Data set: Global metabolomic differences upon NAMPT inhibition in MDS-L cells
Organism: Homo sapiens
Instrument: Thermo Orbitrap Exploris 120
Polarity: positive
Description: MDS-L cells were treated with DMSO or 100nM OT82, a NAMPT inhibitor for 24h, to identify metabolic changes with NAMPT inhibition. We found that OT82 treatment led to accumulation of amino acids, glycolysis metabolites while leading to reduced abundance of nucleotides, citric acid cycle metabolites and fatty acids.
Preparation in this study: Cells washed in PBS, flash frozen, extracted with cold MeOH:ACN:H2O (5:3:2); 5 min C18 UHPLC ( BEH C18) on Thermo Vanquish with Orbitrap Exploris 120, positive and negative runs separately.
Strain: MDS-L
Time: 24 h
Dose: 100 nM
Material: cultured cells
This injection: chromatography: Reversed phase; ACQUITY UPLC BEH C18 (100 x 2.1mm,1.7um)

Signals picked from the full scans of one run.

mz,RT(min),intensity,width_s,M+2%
407.250,3.82,2.7e5,2,-
150.988,3.82,2.2e5,2,-
196.997,3.82,2.1e5,3,-
797.319,3.83,4.3e5,2,-
117.024,3.83,4.3e5,3,-
117.026,3.83,3.6e5,4,-
224.992,3.83,2.5e5,8,-
140.951,3.83,2.5e5,3,-
169.002,3.83,2.1e5,3,-
115.527,3.83,1.7e5,4,-
125.964,3.83,2.9e5,9,-
118.017,3.83,2.5e5,4,-
688.457,3.85,1.7e5,2,-
98.016,3.86,2.9e5,12,-
354.932,3.86,2.1e5,7,-
83.536,3.86,1.9e5,9,-
191.001,3.86,2.2e5,3,-
161.494,3.86,1.9e5,4,-
221.994,3.86,1.4e5,5,-
70.013,3.87,2.4e5,10,-
121.966,3.87,2.0e5,3,-
120.526,3.88,1.9e5,7,-
123.964,3.88,1.2e5,1,-
150.014,3.88,3.8e5,14,-
150.988,3.88,1.4e5,2,-
132.004,3.89,2.9e5,11,-
114.517,3.90,1.9e5,6,-
175.492,3.90,1.9e5,2,-
174.957,3.90,1.7e5,8,-
102.010,3.90,3.0e5,8,-
284.911,3.90,2.7e5,5,-
201.976,3.90,1.6e5,3,-
93.004,3.91,3.3e5,8,-
203.081,3.91,2.4e5,2,-
829.916,3.91,1.6e5,2,-
286.906,3.91,1.2e5,2,-
792.822,3.91,1.2e5,2,-
116.962,3.92,9.9e4,10,-
196.997,3.92,1.1e5,11,-
119.029,3.93,3.5e5,4,-
94.003,3.93,1.5e5,9,-
242.884,3.93,1.3e5,6,-
150.988,3.94,1.0e5,4,-
154.979,3.94,1.0e5,2,-
110.009,3.94,2.4e5,1,-
199.029,3.94,1.7e5,9,-
254.915,3.94,1.4e5,6,-
139.018,3.94,1.2e5,2,-
193.999,3.94,1.1e5,9,-
280.915,3.95,3.1e5,8,-
113.029,3.95,1.4e5,4,-
283.910,3.95,3.6e5,7,-
117.982,3.95,1.2e5,11,-
131.930,3.96,2.1e5,10,-
101.012,3.96,2.4e5,5,-
169.006,3.96,1.6e5,4,-
191.001,3.96,1.6e5,9,-
239.889,3.96,1.5e5,2,-
118.029,3.96,1.1e5,3,-
261.465,3.96,8.7e4,4,-
161.494,3.97,1.7e5,10,-
226.012,3.97,1.5e5,2,-
131.023,3.97,1.8e5,2,-
170.961,3.97,1.4e5,3,-
174.953,3.97,4.4e5,8,-
249.939,3.97,2.2e5,12,-
155.987,3.97,1.9e5,11,-
456.168,3.97,1.2e5,8,-
269.138,3.97,1.1e5,2,-
160.984,3.97,9.9e4,9,-
119.029,3.98,4.1e5,2,-
138.495,3.98,2.0e5,12,-
67.996,3.98,1.7e5,8,-
72.937,3.98,1.4e5,5,-
104.030,3.98,1.3e5,2,-
78.500,3.98,1.3e5,5,-
94.547,3.98,1.2e5,4,-
124.978,3.98,8.6e4,2,-
160.006,3.98,1.5e5,11,-
221.994,3.98,1.2e5,7,-
318.887,3.99,1.9e5,6,-
203.081,3.99,1.9e5,3,-
96.961,3.99,1.4e5,6,-
132.975,3.99,1.1e5,9,-
158.972,3.99,9.7e4,8,-
114.961,3.99,9.4e4,2,-
145.035,3.99,4.0e5,25,-
305.899,3.99,3.7e5,11,-
203.085,3.99,2.0e5,3,-
127.979,3.99,1.6e5,11,-
213.983,3.99,1.4e5,6,-
286.892,3.99,1.2e5,6,-
119.029,4.00,3.9e5,1,-
271.917,4.00,2.1e5,11,-
129.979,4.00,2.0e5,10,-
97.969,4.00,2.0e5,9,-
163.984,4.00,1.8e5,9,-
175.492,4.00,1.6e5,9,-
183.982,4.00,1.6e5,12,-
160.972,4.00,1.4e5,5,-
123.964,4.00,1.3e5,6,-
160.970,4.00,8.6e4,2,-
155.967,4.00,8.4e4,5,-
89.011,4.00,2.2e5,12,-
193.504,4.00,9.6e4,2,-
173.985,4.00,8.9e4,4,-
145.985,4.01,1.8e5,8,-
170.488,4.01,1.0e5,2,-
300.921,4.01,9.8e4,6,-
213.946,4.01,1.9e5,7,-
117.028,4.01,1.8e5,10,-
118.029,4.01,1.5e5,2,-
109.516,4.01,1.1e5,4,-
326.920,4.01,1.0e5,9,-
107.020,4.01,3.8e5,15,-
142.962,4.01,3.5e5,14,-
200.996,4.01,3.2e5,13,-
117.530,4.01,2.6e5,7,-
131.035,4.01,1.5e5,4,-
89.003,4.01,1.2e5,3,-
313.929,4.01,1.0e5,3,-
290.913,4.01,7.6e4,6,-
121.966,4.02,2.0e5,10,-
196.994,4.02,2.0e5,7,-
709.935,4.02,1.5e5,4,-
163.491,4.02,1.1e5,2,-
120.526,4.02,1.1e5,6,-
122.019,4.02,9.6e4,4,-
169.002,4.02,9.1e4,7,-
137.964,4.02,6.9e4,10,-
119.029,4.02,3.2e5,5,-
183.021,4.02,2.2e5,15,-
141.995,4.02,2.0e5,11,-
96.011,4.02,1.4e5,6,-
154.979,4.02,1.4e5,4,-
77.001,4.02,1.4e5,8,-
359.819,4.02,1.3e5,8,-
330.916,4.02,1.2e5,4,-
193.989,4.02,1.1e5,11,-
289.889,4.02,1.0e5,5,-
149.940,4.02,9.0e4,4,-
94.547,4.02,8.8e4,2,-
143.981,4.02,8.3e4,3,-
139.018,4.02,8.1e4,3,-
272.902,4.02,6.6e4,4,-
101.012,4.03,1.8e5,3,-
247.468,4.03,1.5e5,7,-
115.527,4.03,1.0e5,4,-
145.954,4.03,7.7e4,8,-
318.792,4.03,6.0e4,4,-
172.006,4.03,4.4e5,22,-
157.974,4.03,1.9e5,19,-
82.022,4.03,1.1e5,3,-
84.081,4.03,9.8e4,5,-
187.126,4.03,6.5e4,2,-
114.967,4.04,4.6e5,22,-
126.987,4.04,1.6e5,8,-
288.893,4.04,1.1e5,3,-
238.463,4.04,8.6e4,2,-
124.978,4.04,8.3e4,7,-
173.001,4.04,7.2e4,4,-
185.997,4.04,6.2e4,3,-
113.528,4.04,1.5e5,6,-
188.000,4.04,1.2e5,8,-
235.960,4.04,1.2e5,2,-
113.519,4.04,8.9e4,3,-
157.013,4.04,8.2e4,6,-
114.961,4.04,7.9e4,9,-
201.976,4.04,6.2e4,4,-
100.014,4.05,2.6e5,2,-
91.009,4.05,1.0e5,11,-
108.015,4.05,8.5e4,4,-
69.994,4.05,7.7e4,10,-
232.961,4.05,6.3e4,2,-
158.993,4.05,6.1e4,5,-
138.480,4.05,4.6e5,9,-
125.536,4.05,1.7e5,10,-
249.957,4.05,1.7e5,2,-
247.943,4.05,1.4e5,12,-
247.167,4.05,1.0e5,3,-
69.495,4.05,1.0e5,2,-
100.112,4.05,6.8e4,3,-
303.904,4.05,5.7e4,4,-
194.118,4.05,5.6e4,7,-
197.001,4.06,1.4e5,3,-
160.972,4.06,1.1e5,4,-
193.504,4.06,9.5e4,2,-
119.517,4.06,9.4e4,5,-
120.025,4.06,8.5e4,4,-
201.973,4.06,8.3e4,8,-
285.894,4.06,1.7e5,12,-
111.530,4.06,1.2e5,8,-
857.370,4.06,8.6e4,2,-
189.980,4.06,6.0e4,2,-
130.979,4.06,4.7e4,2,-
140.981,4.06,1.1e5,6,-
119.536,4.06,9.1e4,3,-
98.501,4.06,8.0e4,2,-
145.990,4.06,7.0e4,1,-
87.506,4.06,6.3e4,5,-
113.020,4.06,6.0e4,2,-
606.920,4.06,5.6e4,2,-
217.034,4.06,5.0e4,2,-
115.979,4.06,5.0e4,3,-
107.518,4.07,2.2e5,12,-
96.961,4.07,1.7e5,3,-
172.991,4.07,1.2e5,5,-
104.031,4.07,8.7e4,4,-
200.989,4.07,6.6e4,12,-
119.957,4.07,6.5e4,8,-
72.937,4.07,9.2e4,2,-
213.076,4.07,6.2e4,5,-
314.850,4.07,5.2e4,3,-
154.475,4.08,6.3e4,5,-
441.189,4.08,6.2e4,12,-
362.225,4.08,5.5e4,2,-
105.520,4.09,4.7e5,4,-
98.016,4.09,1.7e5,2,-
145.985,4.09,1.2e5,4,-
261.491,4.09,1.0e5,5,-
139.018,4.09,5.4e4,10,-
112.021,4.09,9.4e4,2,-
69.495,4.09,7.9e4,2,-
102.509,4.09,7.5e4,4,-
83.039,4.09,7.4e4,4,-
92.522,4.09,7.3e4,10,-
179.991,4.09,7.1e4,7,-
225.987,4.09,6.9e4,8,-
193.504,4.09,6.9e4,4,-
199.949,4.09,6.8e4,2,-
189.980,4.09,5.5e4,2,-
163.491,4.09,4.8e4,4,-
158.081,4.09,4.0e4,2,-
188.458,4.10,8.7e4,7,-
170.488,4.10,7.8e4,8,-
269.211,4.10,5.5e4,5,-
98.500,4.10,4.7e4,5,-
79.997,4.10,4.5e4,5,-
119.029,4.10,2.5e5,7,-
213.983,4.10,6.1e4,6,-
102.533,4.10,5.8e4,8,-
122.019,4.10,5.7e4,5,-
147.970,4.10,4.3e5,11,-
156.976,4.10,1.4e5,12,-
101.012,4.10,1.3e5,2,-
78.500,4.10,8.5e4,2,-
135.970,4.10,7.0e4,8,-
274.901,4.10,6.7e4,14,-
288.891,4.10,4.0e4,5,-
91.028,4.11,1.9e5,12,-
143.040,4.11,1.8e5,23,-
113.029,4.11,1.1e5,5,-
357.952,4.11,8.5e4,5,-
301.474,4.11,8.2e4,10,-
168.484,4.11,8.2e4,7,-
201.008,4.11,8.0e4,13,-
130.979,4.11,7.5e4,3,-
321.987,4.11,6.4e4,5,-
154.486,4.11,4.7e4,2,-
103.956,4.11,7.5e4,6,-
102.092,4.11,6.5e4,2,-
112.520,4.12,3.4e5,10,-
149.988,4.12,3.4e5,5,-
100.014,4.12,2.3e5,5,-
143.959,4.12,1.4e5,2,-
133.975,4.12,1.3e5,5,-
110.009,4.12,7.9e4,2,-
238.462,4.12,7.1e4,3,-
88.004,4.12,5.5e4,4,-
108.015,4.12,5.2e4,14,-
102.553,4.12,4.4e4,5,-
98.538,4.12,3.5e4,2,-
76.039,4.12,9.2e4,3,-
96.011,4.12,7.6e4,4,-
177.973,4.12,5.6e4,16,-
98.523,4.12,5.5e4,7,-
118.029,4.12,5.0e4,5,-
174.957,4.12,4.6e4,9,-
111.541,4.12,3.8e4,2,-
153.959,4.12,3.6e4,4,-
107.020,4.13,2.6e5,5,-
155.967,4.13,7.1e4,6,-
111.985,4.13,5.6e4,12,-
114.092,4.13,4.9e4,5,-
170.081,4.13,4.1e4,2,-
295.871,4.13,3.6e4,4,-
252.937,4.13,4.3e4,3,-
326.937,4.13,4.0e4,4,-
178.086,4.13,3.7e4,2,-
117.055,4.13,3.5e4,2,-
114.972,4.14,3.3e5,5,-
173.989,4.14,1.2e5,14,-
101.012,4.14,1.0e5,1,-
100.932,4.14,7.4e4,9,-
363.790,4.14,6.6e4,11,-
203.463,4.14,6.1e4,5,-
170.469,4.14,4.9e4,2,-
98.526,4.14,3.4e4,4,-
258.886,4.14,1.2e5,14,-
201.983,4.14,8.4e4,7,-
224.465,4.14,7.1e4,9,-
187.957,4.14,6.6e4,11,-
136.462,4.14,6.0e4,5,-
145.990,4.14,4.4e4,6,-
190.979,4.14,3.9e4,1,-
260.924,4.14,3.2e4,3,-
109.516,4.15,7.8e4,8,-
190.993,4.15,7.4e4,5,-
72.937,4.15,7.3e4,6,-
120.026,4.15,6.3e4,5,-
140.981,4.15,5.0e4,4,-
110.060,4.15,4.8e4,6,-
148.471,4.15,4.1e4,4,-
314.850,4.15,4.0e4,2,-
153.998,4.15,3.2e4,2,-
169.977,4.15,1.7e5,19,-
172.996,4.15,1.1e5,15,-
146.973,4.15,6.7e4,4,-
189.980,4.15,4.2e4,2,-
251.929,4.15,3.9e4,8,-
107.522,4.15,3.2e4,1,-
105.520,4.15,4.1e5,2,-
217.003,4.15,1.0e5,16,-
145.930,4.15,4.4e4,12,-
247.965,4.15,3.9e4,4,-
140.951,4.15,3.8e4,2,-
365.194,4.15,3.6e4,3,-
98.016,4.16,2.0e5,2,-
101.012,4.16,8.9e4,2,-
113.518,4.16,7.2e4,5,-
86.006,4.16,6.9e4,6,-
445.120,4.16,5.1e4,3,-
99.034,4.16,4.8e4,2,-
115.527,4.16,4.5e4,2,-
96.961,4.16,1.5e5,15,-
149.956,4.16,1.2e5,5,-
91.024,4.16,4.5e4,2,-
143.963,4.16,3.5e4,3,-
304.892,4.17,4.1e5,21,-
404.816,4.17,1.1e5,5,-
97.992,4.17,5.1e4,12,-
149.977,4.17,3.9e4,4,-
119.523,4.17,3.8e4,2,-
131.967,4.17,3.6e4,2,-
133.927,4.17,3.4e4,5,-
159.962,4.17,2.3e5,17,-
83.039,4.17,7.9e4,2,-
249.593,4.17,7.2e4,9,-
284.910,4.17,4.2e4,4,-
204.088,4.17,3.6e4,1,-
102.509,4.17,3.5e4,6,-
160.966,4.18,7.9e4,4,-
119.536,4.18,7.6e4,7,-
606.921,4.18,5.3e4,11,-
133.905,4.18,4.2e4,3,-
203.971,4.18,3.9e4,7,-
103.009,4.18,3.3e4,2,-
197.992,4.19,1.3e5,17,-
190.988,4.19,7.3e4,4,-
106.022,4.19,5.5e4,5,-
132.066,4.19,3.5e4,9,-
299.913,4.19,2.1e5,15,-
227.983,4.19,2.1e5,18,-
149.988,4.19,2.0e5,3,-
217.998,4.19,1.4e5,15,-
184.961,4.19,1.4e5,13,-
168.999,4.19,1.0e5,3,-
190.004,4.19,9.6e4,19,-
193.504,4.19,8.6e4,2,-
103.039,4.19,5.2e4,1,-
195.102,4.19,5.1e4,9,-
176.950,4.19,5.1e4,2,-
317.900,4.19,4.3e4,2,-
311.453,4.19,4.2e4,11,-
272.902,4.19,3.5e4,2,-
249.970,4.19,6.0e4,12,-
69.495,4.19,6.0e4,3,-
90.510,4.19,5.2e4,3,-
321.987,4.19,4.0e4,2,-
159.965,4.20,2.8e5,24,-
128.951,4.20,1.2e5,14,-
72.937,4.20,7.5e4,6,-
175.977,4.20,7.1e4,16,-
92.014,4.20,5.5e4,4,-
233.470,4.20,5.1e4,2,-
119.517,4.20,4.5e4,4,-
187.096,4.20,3.8e4,5,-
192.976,4.20,3.6e4,2,-
247.167,4.20,3.4e4,1,-
98.498,4.20,3.2e4,5,-
276.897,4.20,4.6e5,23,-
167.013,4.20,2.7e5,14,-
204.967,4.20,2.4e5,19,-
238.928,4.20,9.4e4,18,-
214.004,4.20,7.9e4,19,-
189.008,4.20,6.6e4,12,-
110.009,4.20,6.5e4,4,-
288.893,4.20,4.4e4,2,-
168.066,4.20,3.8e4,3,-
114.092,4.20,3.6e4,2,-
